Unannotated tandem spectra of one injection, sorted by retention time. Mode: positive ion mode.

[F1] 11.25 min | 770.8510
abundant [> 50 %]:
158.9642 / 226.9517
less abundant [10–50 %]:
90.9772 / 362.9268
low abundance [≤ 10 %]:
294.9395 / 430.9129

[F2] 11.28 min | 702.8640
abundant [> 50 %]:
158.9643 / 226.9518
less abundant [10–50 %]:
90.9773 / 362.9267
low abundance [≤ 10 %]:
294.9394 / 430.9137

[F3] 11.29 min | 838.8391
abundant [> 50 %]:
226.9518
less abundant [10–50 %]:
90.9772 / 158.9643 / 362.9264 / 430.9145
low abundance [≤ 10 %]:
294.9397

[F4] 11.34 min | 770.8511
abundant [> 50 %]:
226.9517
less abundant [10–50 %]:
90.9773 / 158.9642 / 362.9272
low abundance [≤ 10 %]:
294.9389 / 430.9144

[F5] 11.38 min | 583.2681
abundant [> 50 %]:
142.9388 / 583.2684
less abundant [10–50 %]:
226.9512
low abundance [≤ 10 %]:
90.9773 / 107.9674 / 158.9646 / 243.9419 / 332.9507 / 507.1312

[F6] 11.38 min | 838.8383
abundant [> 50 %]:
226.9516
less abundant [10–50 %]:
90.9772 / 158.9643 / 362.9269 / 430.9136
low abundance [≤ 10 %]:
294.9403

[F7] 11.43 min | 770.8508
abundant [> 50 %]:
226.9517
less abundant [10–50 %]:
90.9773 / 158.9644 / 362.9265
low abundance [≤ 10 %]:
294.9382 / 430.9142

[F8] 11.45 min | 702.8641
abundant [> 50 %]:
158.9643 / 226.9517
less abundant [10–50 %]:
90.9773 / 362.9264
low abundance [≤ 10 %]:
294.9395 / 430.9138

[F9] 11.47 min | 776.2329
abundant [> 50 %]:
285.0098 / 299.0619 / 355.0701 / 359.0290
less abundant [10–50 %]:
91.0580 / 149.0452 / 167.0559 / 223.0638 / 225.0432 / 281.0508 / 371.1020 / 429.0890
low abundance [≤ 10 %]:
75.0266 / 114.0738 / 221.0846 / 227.0224 / 239.0959 / 266.9996 / 268.9787 / 283.0319 / 297.0809 / 303.0215 / 324.9871 / 341.0186 / 344.9751 / 373.0800 / 415.0378 / 445.1198

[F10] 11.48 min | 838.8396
abundant [> 50 %]:
226.9517
less abundant [10–50 %]:
90.9772 / 158.9642 / 362.9264 / 430.9142
low abundance [≤ 10 %]:
294.9410 / 498.9055

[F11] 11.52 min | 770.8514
abundant [> 50 %]:
226.9517
less abundant [10–50 %]:
90.9772 / 158.9642 / 362.9267
low abundance [≤ 10 %]:
294.9395 / 430.9132

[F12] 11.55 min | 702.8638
abundant [> 50 %]:
226.9517
less abundant [10–50 %]:
90.9772 / 158.9643 / 362.9267
low abundance [≤ 10 %]:
294.9388 / 430.9156

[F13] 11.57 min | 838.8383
abundant [> 50 %]:
158.9642 / 226.9517
less abundant [10–50 %]:
90.9773 / 362.9257 / 430.9145
low abundance [≤ 10 %]:
163.1391 / 294.9390 / 463.3608 / 545.8782 / 633.0245

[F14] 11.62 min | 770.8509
abundant [> 50 %]:
158.9642 / 226.9516
less abundant [10–50 %]:
90.9772 / 362.9269
low abundance [≤ 10 %]:
95.9081 / 164.1027 / 208.1881 / 430.9133 / 649.0443 / 689.5961

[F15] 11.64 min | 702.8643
abundant [> 50 %]:
226.9516
less abundant [10–50 %]:
90.9773 / 158.9642 / 362.9265
low abundance [≤ 10 %]:
294.9387 / 430.9139

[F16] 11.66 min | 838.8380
abundant [> 50 %]:
226.9517
less abundant [10–50 %]:
90.9772 / 158.9641 / 362.9258 / 430.9137
low abundance [≤ 10 %]:
294.9406 / 358.2075

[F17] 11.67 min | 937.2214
abundant [> 50 %]:
142.9387 / 597.2839
less abundant [10–50 %]:
733.2623
low abundance [≤ 10 %]:
91.9523 / 161.8009 / 229.1846 / 299.7612 / 408.2061 / 423.7099 / 660.5569 / 665.2745

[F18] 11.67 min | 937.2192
abundant [> 50 %]:
597.2833
less abundant [10–50 %]:
142.9386 / 733.2549
low abundance [≤ 10 %]:
258.1407 / 315.9706 / 393.7707 / 665.2673

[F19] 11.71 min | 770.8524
abundant [> 50 %]:
226.9518
less abundant [10–50 %]:
90.9772 / 158.9644 / 362.9265
low abundance [≤ 10 %]:
294.9404 / 430.9151

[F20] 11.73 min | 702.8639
abundant [> 50 %]:
158.9643 / 226.9518
less abundant [10–50 %]:
90.9773 / 362.9265
low abundance [≤ 10 %]:
294.9395 / 430.9162

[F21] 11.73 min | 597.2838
abundant [> 50 %]:
142.9388 / 597.2834
less abundant [10–50 %]:
368.9507
low abundance [≤ 10 %]:
91.9520 / 102.9434 / 133.0441 / 195.9709 / 263.9585 / 300.9540 / 436.9390

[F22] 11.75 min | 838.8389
abundant [> 50 %]:
226.9517
less abundant [10–50 %]:
90.9773 / 158.9643 / 362.9267 / 430.9142
low abundance [≤ 10 %]:
294.9402

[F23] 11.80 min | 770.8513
abundant [> 50 %]:
226.9518
less abundant [10–50 %]:
90.9773 / 158.9643 / 362.9266
low abundance [≤ 10 %]:
294.9387 / 430.9149

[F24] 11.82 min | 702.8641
abundant [> 50 %]:
226.9517
less abundant [10–50 %]:
90.9773 / 158.9642 / 362.9264
low abundance [≤ 10 %]:
294.9390 / 430.9138

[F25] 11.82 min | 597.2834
abundant [> 50 %]:
142.9387 / 597.2838
less abundant [10–50 %]:
368.9512
low abundance [≤ 10 %]:
120.9874 / 195.9714 / 235.9619 / 263.9592 / 422.9223 / 436.9392 / 439.8881

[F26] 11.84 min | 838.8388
abundant [> 50 %]:
226.9517
less abundant [10–50 %]:
90.9772 / 158.9642 / 362.9265 / 430.9144
low abundance [≤ 10 %]:
294.9379 / 498.9045

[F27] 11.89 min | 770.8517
abundant [> 50 %]:
226.9518
less abundant [10–50 %]:
90.9773 / 158.9643 / 362.9268
low abundance [≤ 10 %]:
294.9390 / 430.9130

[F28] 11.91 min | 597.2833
abundant [> 50 %]:
142.9388 / 597.2830
less abundant [10–50 %]:
368.9544
low abundance [≤ 10 %]:
77.0192 / 85.9452 / 195.9719 / 235.9622 / 263.9579 / 275.0892 / 312.2996 / 436.9409

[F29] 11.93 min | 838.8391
abundant [> 50 %]:
226.9518
less abundant [10–50 %]:
90.9772 / 158.9643 / 362.9269 / 430.9140
low abundance [≤ 10 %]:
294.9398

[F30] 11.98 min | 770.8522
abundant [> 50 %]:
226.9518
less abundant [10–50 %]:
90.9773 / 158.9643 / 362.9267
low abundance [≤ 10 %]:
294.9405 / 430.9137

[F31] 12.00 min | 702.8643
abundant [> 50 %]:
226.9518
less abundant [10–50 %]:
90.9773 / 158.9643 / 362.9266
low abundance [≤ 10 %]:
294.9397 / 430.9147

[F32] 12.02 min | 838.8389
abundant [> 50 %]:
226.9518
less abundant [10–50 %]:
90.9773 / 158.9643 / 362.9263 / 430.9146
low abundance [≤ 10 %]:
294.9383

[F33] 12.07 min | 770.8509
abundant [> 50 %]:
226.9517
less abundant [10–50 %]:
90.9772 / 158.9642 / 362.9257
low abundance [≤ 10 %]:
294.9393 / 430.9145

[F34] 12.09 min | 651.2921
abundant [> 50 %]:
142.9387 / 164.9207
less abundant [10–50 %]:
583.3049
low abundance [≤ 10 %]:
90.9773 / 158.9642 / 226.9517 / 243.9419

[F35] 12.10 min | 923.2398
abundant [> 50 %]:
142.9387 / 164.9207 / 232.9082
less abundant [10–50 %]:
90.9775 / 226.9518 / 300.8960 / 583.3054 / 719.2790
low abundance [≤ 10 %]:
83.1175 / 99.9934 / 106.9137 / 158.9644 / 368.8846 / 415.9275

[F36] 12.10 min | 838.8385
abundant [> 50 %]:
226.9516
less abundant [10–50 %]:
90.9772 / 158.9642 / 362.9263 / 430.9144
low abundance [≤ 10 %]:
226.9293 / 294.9410

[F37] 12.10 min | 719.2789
abundant [> 50 %]:
142.9387 / 164.9207
less abundant [10–50 %]:
232.9081 / 583.3049
low abundance [≤ 10 %]:
90.9772 / 158.9645 / 226.9518 / 651.2897 / 719.2726

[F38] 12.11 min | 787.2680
abundant [> 50 %]:
142.9387 / 164.9206
less abundant [10–50 %]:
226.9513 / 232.9079 / 583.3055 / 719.2801
low abundance [≤ 10 %]:
90.9771 / 158.9644 / 243.9426 / 651.2930

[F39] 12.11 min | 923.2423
abundant [> 50 %]:
142.9388 / 164.9206 / 232.9080
less abundant [10–50 %]:
226.9514 / 583.3048 / 719.2794
low abundance [≤ 10 %]:
90.9019 / 90.9774 / 158.9643 / 243.9415 / 300.8969 / 341.7895 / 418.0436

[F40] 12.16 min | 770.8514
abundant [> 50 %]:
226.9517
less abundant [10–50 %]:
90.9772 / 158.9643 / 362.9263
low abundance [≤ 10 %]:
294.9387 / 430.9125

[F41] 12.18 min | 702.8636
abundant [> 50 %]:
158.9642 / 226.9516
less abundant [10–50 %]:
90.9772 / 362.9265
low abundance [≤ 10 %]:
294.9393 / 430.9127

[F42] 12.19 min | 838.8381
abundant [> 50 %]:
226.9516
less abundant [10–50 %]:
90.9772 / 158.9641 / 362.9258 / 430.9149
low abundance [≤ 10 %]:
294.9403

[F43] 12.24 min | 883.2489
abundant [> 50 %]:
611.2994
less abundant [10–50 %]:
142.9387 / 747.2719
low abundance [≤ 10 %]:
232.9082 / 424.4819 / 468.7826 / 638.9370 / 679.2884 / 747.1547 / 757.2057

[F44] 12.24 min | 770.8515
abundant [> 50 %]:
226.9518
less abundant [10–50 %]:
90.9773 / 158.9642 / 362.9266
low abundance [≤ 10 %]:
294.9398 / 430.9135

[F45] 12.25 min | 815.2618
abundant [> 50 %]:
142.9387 / 611.2994
less abundant [10–50 %]:
747.2744
low abundance [≤ 10 %]:
491.3490 / 652.3268 / 679.2860

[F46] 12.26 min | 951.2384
abundant [> 50 %]:
611.2993
less abundant [10–50 %]:
142.9388 / 747.2722
low abundance [≤ 10 %]:
361.0990 / 611.4005 / 671.1122 / 679.2823

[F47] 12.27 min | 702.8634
abundant [> 50 %]:
226.9518
less abundant [10–50 %]:
90.9773 / 158.9643 / 362.9268
low abundance [≤ 10 %]:
294.9397 / 430.9137

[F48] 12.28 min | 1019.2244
abundant [> 50 %]:
611.2997
less abundant [10–50 %]:
142.9386 / 747.2797
low abundance [≤ 10 %]:
90.9771 / 965.0219

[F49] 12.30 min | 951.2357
abundant [> 50 %]:
611.2993
less abundant [10–50 %]:
142.9387 / 747.2733
low abundance [≤ 10 %]:
90.9774 / 164.9211 / 226.9516 / 679.2824

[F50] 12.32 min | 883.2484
abundant [> 50 %]:
142.9387 / 611.2993
less abundant [10–50 %]:
747.2741
low abundance [≤ 10 %]:
90.9773 / 679.2870

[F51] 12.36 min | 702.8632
abundant [> 50 %]:
226.9517
less abundant [10–50 %]:
90.9772 / 158.9643 / 362.9272
low abundance [≤ 10 %]:
85.9349 / 231.8780 / 294.9410 / 361.2826 / 392.7659 / 430.9175 / 442.6875 / 527.2590

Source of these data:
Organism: Stachytarpheta cayennensis
Instrument: Q Exactive
This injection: extract: methanol-water (4:1); material: plant; latitude and longitude as deposited: 21.65 N, 158.07 W; method: C18 reverse phase, positive mode, Q Exactive
Dataset: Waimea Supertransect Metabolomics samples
